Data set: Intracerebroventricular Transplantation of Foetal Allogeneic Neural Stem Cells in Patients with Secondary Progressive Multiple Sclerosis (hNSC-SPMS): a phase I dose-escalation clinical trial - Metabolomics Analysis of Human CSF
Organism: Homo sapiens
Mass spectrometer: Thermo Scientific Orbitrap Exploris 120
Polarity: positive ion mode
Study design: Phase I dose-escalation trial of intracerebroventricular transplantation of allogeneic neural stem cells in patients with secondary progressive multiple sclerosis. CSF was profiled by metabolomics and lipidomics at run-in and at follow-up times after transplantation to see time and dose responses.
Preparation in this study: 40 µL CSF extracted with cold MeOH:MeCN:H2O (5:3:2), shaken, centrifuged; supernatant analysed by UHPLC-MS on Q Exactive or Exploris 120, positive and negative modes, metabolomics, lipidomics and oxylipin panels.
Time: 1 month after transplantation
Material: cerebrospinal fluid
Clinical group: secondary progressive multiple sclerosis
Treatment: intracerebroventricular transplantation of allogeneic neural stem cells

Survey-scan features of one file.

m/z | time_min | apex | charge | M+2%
140.0683 | 3.26 | 1.8e5 | - | -
725.0993 | 3.26 | 1.2e5 | 1 | 36
935.1636 | 3.26 | 6.1e4 | 1 | 67
630.1747 | 3.26 | 5.6e5 | 1 | 33
703.1174 | 3.26 | 4.0e5 | 1 | 34
657.1127 | 3.26 | 2.0e5 | 1 | 38
639.1013 | 3.26 | 1.8e5 | 1 | 34
479.3709 | 3.26 | 1.1e5 | 1 | -
567.0615 | 3.26 | 5.1e4 | 1 | 37
763.0840 | 3.27 | 4.7e5 | 1 | 43
717.0785 | 3.27 | 1.0e5 | 1 | 41
783.1674 | 3.27 | 3.8e5 | 1 | 51
785.0660 | 3.27 | 1.3e5 | 1 | 49
655.1040 | 3.27 | 1.1e5 | 1 | -
778.2123 | 3.27 | 7.9e4 | - | -
334.3105 | 3.28 | 1.5e5 | - | -
715.1541 | 3.28 | 1.3e5 | 1 | 25
779.2119 | 3.28 | 7.3e4 | 1 | 35
664.2860 | 3.28 | 4.6e5 | 1 | 33
663.1401 | 3.28 | 1.5e5 | 1 | 47
124.0871 | 3.29 | 4.9e5 | - | -
113.0711 | 3.29 | 4.5e5 | - | -
83.0605 | 3.29 | 3.1e5 | - | -
87.0918 | 3.29 | 1.8e5 | - | -
101.0712 | 3.29 | 9.8e4 | - | -
912.1976 | 3.29 | 5.6e4 | - | -
488.8726 | 3.29 | 7.8e4 | - | -
775.1566 | 3.29 | 6.2e4 | - | -
845.1135 | 3.29 | 1.4e5 | - | -
363.9297 | 3.29 | 9.0e4 | - | -
617.1191 | 3.30 | 7.6e5 | - | -
653.1219 | 3.30 | 8.3e4 | - | -
619.1170 | 3.30 | 2.4e5 | - | -
308.0257 | 3.31 | 3.3e5 | - | -
207.0324 | 3.31 | 1.9e5 | - | -
618.1279 | 3.31 | 7.7e5 | 1 | 39
614.1648 | 3.31 | 5.3e5 | - | -
448.1172 | 3.31 | 5.2e5 | - | -
691.1096 | 3.31 | 2.5e5 | - | -
322.0777 | 3.31 | 2.4e5 | - | -
281.0518 | 3.31 | 1.7e5 | - | -
243.0710 | 3.31 | 1.6e5 | - | -
769.1254 | 3.32 | 6.3e5 | - | -
264.0902 | 3.32 | 5.1e5 | - | -
167.0554 | 3.32 | 3.5e5 | - | -
771.1242 | 3.32 | 3.0e5 | - | -
226.0600 | 3.32 | 2.1e5 | - | -
190.0714 | 3.32 | 2.0e5 | - | -
693.1069 | 3.32 | 1.9e5 | - | -
242.0738 | 3.32 | 1.7e5 | - | -
88.1122 | 3.32 | 1.7e5 | - | -
578.1271 | 3.33 | 5.8e5 | - | -
579.1243 | 3.33 | 3.8e5 | - | -
429.0887 | 3.33 | 3.1e5 | - | -
158.4125 | 3.33 | 1.8e5 | - | -
603.1054 | 3.33 | 1.7e5 | - | -
73.0465 | 3.33 | 1.3e5 | - | -
632.7476 | 3.33 | 1.3e5 | - | -
654.2103 | 3.33 | 5.0e5 | 1 | -
770.1262 | 3.33 | 4.6e5 | - | -
299.0617 | 3.33 | 3.3e5 | - | -
249.0584 | 3.33 | 2.4e5 | - | -
520.1396 | 3.33 | 1.8e5 | - | -
622.0961 | 3.33 | 2.8e5 | - | -
659.1287 | 3.33 | 2.7e5 | - | -
615.1627 | 3.33 | 2.1e5 | - | -
772.1222 | 3.33 | 1.6e5 | - | -
597.1365 | 3.33 | 1.4e5 | - | -
653.1226 | 3.33 | 1.3e5 | - | -
447.0999 | 3.34 | 2.0e5 | - | -
114.0735 | 3.35 | 3.4e5 | - | -
627.1191 | 3.35 | 1.7e5 | - | -
87.0917 | 3.35 | 1.6e5 | - | -
723.1645 | 3.35 | 1.2e5 | - | -
124.0870 | 3.35 | 1.0e5 | - | -
74.0964 | 3.35 | 6.2e5 | - | -
80.0495 | 3.35 | 5.8e5 | - | -
702.2140 | 3.35 | 5.2e5 | 1 | 44
775.1567 | 3.35 | 2.8e5 | 1 | 56
595.1377 | 3.35 | 2.7e5 | - | -
83.0605 | 3.35 | 2.6e5 | - | -
667.1768 | 3.35 | 2.3e5 | 1 | 46
247.1666 | 3.35 | 2.3e5 | - | -
912.1976 | 3.35 | 1.7e5 | 1 | -
113.0711 | 3.35 | 1.5e5 | - | -
69.0447 | 3.35 | 1.4e5 | - | -
719.2056 | 3.35 | 1.3e5 | - | -
174.1277 | 3.35 | 1.3e5 | - | -
101.0711 | 3.35 | 9.2e4 | - | -
856.2077 | 3.35 | 7.8e4 | - | -
158.0964 | 3.35 | 6.5e4 | - | -
538.1497 | 3.35 | 5.1e4 | - | -
729.1521 | 3.36 | 7.8e4 | 1 | -
112.0181 | 3.36 | 7.0e4 | - | -
229.1409 | 3.36 | 6.4e4 | - | -
100.1123 | 3.36 | 6.3e4 | - | -
780.1911 | 3.36 | 8.2e5 | 1 | 53
554.1762 | 3.36 | 5.0e5 | 1 | 26
693.1177 | 3.36 | 2.0e5 | 1 | 40
145.9855 | 3.36 | 9.1e4 | - | -
808.2226 | 3.36 | 8.0e4 | - | -
919.1528 | 3.36 | 7.9e4 | - | -
853.1337 | 3.36 | 7.8e4 | 1 | -
213.1419 | 3.36 | 6.8e4 | - | -
747.1535 | 3.36 | 5.5e4 | - | -
711.1668 | 3.36 | 5.4e4 | - | -
917.1530 | 3.37 | 1.1e5 | - | -
746.1548 | 3.37 | 6.4e4 | - | -
721.2044 | 3.37 | 5.4e4 | - | -
727.1426 | 3.37 | 5.1e4 | - | -
383.2041 | 3.38 | 5.1e4 | - | -
739.6065 | 3.38 | 2.0e5 | 1 | 15
140.0683 | 3.38 | 1.8e5 | - | -
386.2752 | 3.38 | 7.8e4 | 2 | -
449.2851 | 3.38 | 6.2e4 | 1 | -
381.2976 | 3.38 | 8.7e5 | 1 | 3
341.3051 | 3.38 | 5.3e5 | 1 | 3
248.1476 | 3.38 | 8.2e4 | 2 | -
859.1648 | 3.40 | 1.4e5 | 1 | 65
845.1131 | 3.40 | 3.6e5 | 1 | 67
614.1433 | 3.40 | 1.5e5 | 1 | 45
797.3795 | 3.40 | 1.3e5 | 1 | 35
804.2274 | 3.40 | 1.1e5 | - | -
465.1271 | 3.40 | 9.9e4 | - | -
654.2106 | 3.40 | 5.3e4 | - | -
619.0986 | 3.41 | 4.9e5 | 1 | 29
331.2844 | 3.41 | 2.8e5 | 1 | -
805.1496 | 3.41 | 1.7e5 | 1 | 69
691.1380 | 3.41 | 1.7e5 | 1 | 52
806.2447 | 3.41 | 1.5e5 | - | -
807.2448 | 3.41 | 1.3e5 | 1 | 32
313.2738 | 3.41 | 1.3e5 | 1 | -
464.1303 | 3.41 | 1.2e5 | - | -
799.1414 | 3.41 | 1.1e5 | 1 | 71
404.2361 | 3.41 | 9.6e4 | - | -
701.1380 | 3.41 | 8.9e4 | 1 | 31
840.1573 | 3.41 | 8.1e4 | 1 | 78
521.1352 | 3.41 | 7.6e4 | 1 | -
356.0691 | 3.41 | 7.0e4 | - | -
357.0668 | 3.41 | 6.1e4 | - | -
176.1056 | 3.41 | 5.7e4 | - | -
329.1596 | 3.41 | 5.5e4 | - | -
113.0711 | 3.41 | 8.5e5 | - | -
87.0918 | 3.41 | 5.8e5 | - | -
163.0978 | 3.41 | 3.4e5 | - | -
97.0762 | 3.41 | 3.3e5 | - | -
101.0711 | 3.41 | 2.2e5 | - | -
686.1827 | 3.41 | 2.1e5 | 1 | -
161.0822 | 3.41 | 1.1e5 | - | -
151.0978 | 3.41 | 1.1e5 | - | -
149.0822 | 3.41 | 1.0e5 | - | -
165.1134 | 3.41 | 9.3e4 | - | -
125.0710 | 3.41 | 8.7e4 | - | -
166.0975 | 3.41 | 8.2e4 | - | -
101.1075 | 3.41 | 7.3e4 | - | -
108.0684 | 3.41 | 7.3e4 | - | -
655.1333 | 3.41 | 7.1e4 | 1 | -
88.0758 | 3.41 | 7.0e4 | - | -
82.0526 | 3.41 | 6.8e4 | - | -
202.1087 | 3.41 | 6.5e4 | - | -
167.0927 | 3.41 | 5.9e4 | - | -
768.1366 | 3.42 | 2.3e5 | 1 | 32
723.1646 | 3.42 | 8.3e4 | 1 | 45
649.1247 | 3.42 | 2.0e5 | 1 | 42
688.1805 | 3.42 | 7.5e4 | 1 | -
411.0938 | 3.43 | 9.3e4 | - | -
702.2140 | 3.43 | 5.9e5 | 1 | 41
486.1126 | 3.43 | 2.9e5 | - | -
487.1091 | 3.43 | 1.9e5 | - | -
931.2045 | 3.43 | 8.8e4 | 1 | 51
554.1401 | 3.43 | 5.5e4 | 1 | -
723.1435 | 3.44 | 6.0e4 | 1 | 73
521.1185 | 3.44 | 5.3e4 | 1 | -
631.1717 | 3.45 | 9.0e4 | 1 | -
83.0605 | 3.45 | 2.6e5 | - | -
698.4999 | 3.45 | 1.2e5 | 1 | -
87.0918 | 3.45 | 1.2e5 | - | -
691.3975 | 3.45 | 1.1e5 | - | -
626.2159 | 3.46 | 1.0e5 | 1 | -
171.1492 | 3.46 | 5.5e4 | - | -
670.4684 | 3.46 | 8.7e5 | - | -
693.1175 | 3.47 | 2.2e5 | - | -
653.4416 | 3.47 | 6.7e4 | 1 | -
692.4012 | 3.47 | 5.5e4 | - | -
161.0821 | 3.47 | 5.3e4 | - | -
696.4839 | 3.47 | 5.0e4 | 1 | -
87.0918 | 3.47 | 2.2e5 | - | -
111.0919 | 3.47 | 1.4e5 | - | -
101.0712 | 3.47 | 1.3e5 | - | -
153.1135 | 3.47 | 8.8e4 | - | -
114.0735 | 3.47 | 8.6e4 | - | -
671.4718 | 3.47 | 3.8e5 | 1 | -
854.1753 | 3.47 | 5.5e4 | 1 | 74
821.1902 | 3.47 | 5.1e4 | 1 | -
709.1484 | 3.47 | 4.9e4 | 1 | -
835.1239 | 3.48 | 3.9e5 | 1 | 49
745.1544 | 3.48 | 1.9e5 | 1 | 50
694.1177 | 3.48 | 1.4e5 | 1 | 29
859.1296 | 3.48 | 8.3e4 | 1 | 67
789.1179 | 3.48 | 6.0e4 | 1 | 41
